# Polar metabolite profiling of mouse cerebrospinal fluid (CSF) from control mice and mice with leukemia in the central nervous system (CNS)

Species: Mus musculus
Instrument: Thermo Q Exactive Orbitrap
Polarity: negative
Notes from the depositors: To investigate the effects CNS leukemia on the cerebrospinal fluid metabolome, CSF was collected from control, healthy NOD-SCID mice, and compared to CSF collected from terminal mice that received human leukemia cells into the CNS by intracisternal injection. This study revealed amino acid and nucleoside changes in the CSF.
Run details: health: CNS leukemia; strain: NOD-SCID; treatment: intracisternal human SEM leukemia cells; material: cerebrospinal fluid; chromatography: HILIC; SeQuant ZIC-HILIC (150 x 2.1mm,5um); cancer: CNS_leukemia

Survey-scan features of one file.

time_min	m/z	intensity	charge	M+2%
8.06	335.078	1.3e6	-	-
8.06	301.057	1.3e6	-	-
8.06	229.036	1.1e6	-	-
8.06	151.997	1.1e6	-	-
8.06	389.054	1.1e6	-	-
8.06	366.086	9.9e5	-	-
8.06	365.054	9.2e5	-	-
8.06	168.013	7.9e5	-	-
8.06	173.026	7.8e5	-	-
8.06	339.036	7.8e5	-	-
8.06	435.096	7.4e5	-	-
8.06	260.993	6.1e5	-	-
8.06	460.901	6.0e5	-	-
8.06	521.095	5.8e5	-	-
8.06	406.081	5.8e5	-	-
8.06	522.092	5.5e5	-	-
8.06	295.987	5.3e5	-	-
8.06	420.083	5.2e5	-	-
8.06	446.076	4.9e5	-	-
8.06	399.090	4.9e5	-	-
8.06	223.065	4.9e5	-	-
8.06	392.065	4.6e5	-	-
8.06	409.080	4.5e5	-	-
8.06	360.038	4.4e5	-	-
8.06	263.077	4.3e5	-	-
8.08	351.074	4.0e6	1	-
8.08	363.074	1.5e6	-	-
8.08	421.080	1.3e6	-	-
8.08	463.090	8.0e5	-	-
8.08	311.008	7.4e5	-	-
8.08	393.049	7.3e5	-	-
8.08	333.047	6.6e5	-	-
8.08	479.085	5.2e5	-	-
8.09	387.038	5.1e6	1	-
8.09	378.049	3.9e6	1	-
8.09	361.058	2.9e6	-	-
8.09	495.080	2.8e6	-	-
8.09	362.042	2.1e6	-	-
8.09	351.038	2.0e6	-	-
8.09	433.080	1.8e6	-	-
8.09	153.067	1.7e6	-	-
8.09	390.049	1.6e6	-	-
8.09	464.073	1.5e6	-	-
8.09	386.042	1.4e6	-	-
8.09	350.080	9.7e5	-	-
8.09	507.080	9.6e5	-	-
8.09	348.038	8.3e5	-	-
8.09	405.049	8.2e5	-	-
8.09	76.970	6.7e5	-	-
8.09	475.054	6.5e5	-	-
8.09	407.084	6.5e5	-	-
8.09	395.084	6.1e5	-	-
8.09	161.046	5.4e5	-	-
8.09	381.049	4.8e5	-	-
8.09	309.064	4.4e5	-	-
8.11	396.970	1.5e6	-	-
8.11	394.992	8.1e5	-	-
8.11	394.944	5.4e5	-	-
8.11	292.067	1.5e6	-	-
8.11	81.046	1.4e6	-	-
8.11	332.032	8.0e5	-	-
8.11	315.036	5.4e5	-	-
8.11	447.059	5.1e5	-	-
8.11	370.064	5.0e5	-	-
8.11	617.123	4.9e5	-	-
8.13	327.047	2.9e6	1	-
8.13	333.028	2.6e6	-	-
8.13	466.102	4.4e5	-	-
8.14	127.004	3.7e6	-	-
8.14	364.069	3.6e6	1	-
8.14	332.044	2.9e6	-	-
8.14	82.030	2.6e6	-	-
8.14	126.020	2.3e6	-	-
8.14	345.027	9.5e5	-	-
8.14	435.060	8.2e5	-	-
8.14	494.083	7.7e5	-	-
8.14	154.034	7.3e5	-	-
8.14	356.084	7.3e5	-	-
8.14	375.038	6.2e5	-	-
8.14	266.998	6.2e5	-	-
8.14	435.079	4.6e5	-	-
8.14	290.069	4.4e5	-	-
8.16	335.204	6.3e5	-	-
8.17	234.062	4.9e6	1	-
8.17	123.056	2.6e6	-	-
8.17	170.994	1.8e6	-	-
8.17	335.070	1.2e6	-	-
8.17	255.062	9.9e5	-	-
8.17	197.009	9.0e5	-	-
8.17	127.021	6.8e5	-	-
8.17	334.064	5.2e5	-	-
8.17	543.048	4.8e5	-	-
8.18	229.987	4.0e6	-	-
8.18	276.988	3.5e6	-	-
8.18	260.993	2.9e6	-	-
8.18	277.996	1.7e6	-	-
8.18	376.051	1.3e6	-	-
8.18	558.998	1.2e6	-	-
8.18	352.971	1.2e6	-	-
8.19	138.986	4.1e6	-	-
8.19	275.014	1.3e6	-	-
8.19	372.079	1.1e6	-	-
8.19	130.051	5.8e5	-	-
8.19	413.020	4.6e5	-	-
8.19	198.986	4.5e5	-	-
8.22	110.025	1.7e6	-	-
8.22	457.084	9.8e5	-	-
8.22	231.032	7.6e5	-	-
8.22	122.025	7.1e5	-	-
8.22	163.080	6.9e5	-	-
8.22	396.025	4.9e5	-	-
8.24	446.991	3.1e6	1	-
8.24	542.046	1.4e6	-	-
8.24	352.057	8.3e5	-	-
8.25	353.054	3.7e6	1	-
8.25	290.057	2.1e6	-	-
8.25	131.035	1.9e6	-	-
8.25	247.063	1.2e6	-	-
8.25	162.970	1.1e6	-	-
8.25	83.762	1.0e6	-	-
8.25	380.065	7.8e5	-	-
8.25	287.052	7.0e5	-	-
8.25	477.070	6.2e5	-	-
8.25	386.095	5.2e5	-	-
8.25	341.833	4.5e5	-	-
8.27	86.025	5.2e6	-	-
8.27	178.992	7.3e5	-	-
8.27	335.210	6.8e5	-	-
8.27	596.066	4.7e5	-	-
8.29	394.081	3.7e6	-	-
8.29	352.094	4.3e5	-	-
8.30	291.072	3.9e6	1	-
8.30	353.090	2.1e6	1	-
8.30	103.007	1.1e6	-	-
8.30	393.083	1.1e6	-	-
8.30	157.037	1.1e6	-	-
8.30	184.025	5.9e5	-	-
8.30	334.875	5.9e5	-	-
8.30	247.094	5.5e5	-	-
8.30	223.046	5.3e5	-	-
8.30	261.073	5.1e5	-	-
8.30	175.025	4.8e5	-	-
8.30	114.020	4.4e5	-	-
8.32	181.072	4.9e6	-	-
8.32	163.034	2.6e6	-	-
8.32	163.036	1.3e6	-	-
8.32	249.062	1.1e6	-	-
8.32	152.036	5.9e5	-	-
8.32	395.084	5.9e5	-	-
8.32	166.033	5.7e5	-	-
8.32	193.008	5.7e5	-	-
8.32	230.067	5.6e5	-	-
8.32	137.105	5.2e5	-	-
8.32	136.994	4.8e5	-	-
8.34	271.960	6.6e5	-	-
8.35	197.003	9.5e5	-	-
8.35	139.051	7.0e5	-	-
8.35	467.086	6.3e5	-	-
8.35	140.919	5.7e5	-	-
8.35	120.067	5.2e5	-	-
8.35	243.062	5.1e5	-	-
8.38	169.992	4.9e6	-	-
8.38	249.042	3.9e6	1	-
8.38	350.976	3.5e6	-	-
8.38	276.988	3.4e6	-	-
8.38	426.938	3.3e6	-	-
8.38	152.989	3.2e6	-	-
8.38	138.986	2.9e6	-	-
8.38	321.985	1.9e6	-	-
8.38	277.996	1.7e6	-	-
8.38	260.993	1.6e6	-	-
8.38	558.998	1.4e6	-	-
8.38	248.046	9.4e5	-	-
8.38	289.029	8.8e5	-	-
8.38	248.078	8.7e5	-	-
8.38	110.991	8.0e5	-	-
8.38	371.019	7.7e5	-	-
8.38	142.917	7.1e5	-	-
8.38	181.062	6.2e5	-	-
8.38	411.068	5.9e5	-	-
8.38	352.972	5.6e5	-	-
8.38	276.073	4.7e5	-	-
8.38	295.048	4.5e5	-	-
8.38	625.951	4.5e5	-	-
8.38	229.959	4.3e5	-	-
8.40	373.070	3.5e6	1	-
8.40	345.075	3.1e6	1	-
8.40	80.917	2.9e6	-	-
8.40	78.919	2.7e6	-	-
8.40	121.041	1.7e6	-	-
8.40	273.062	1.2e6	-	-
8.40	224.763	7.0e5	-	-
8.40	74.025	6.4e5	-	-
8.40	307.025	4.5e5	-	-
8.40	325.095	4.4e5	-	-
8.42	375.086	5.7e5	-	-
8.43	109.041	3.7e6	-	-
8.43	219.051	3.2e6	-	-
8.43	157.062	1.6e6	-	-
8.43	244.949	1.6e6	-	-
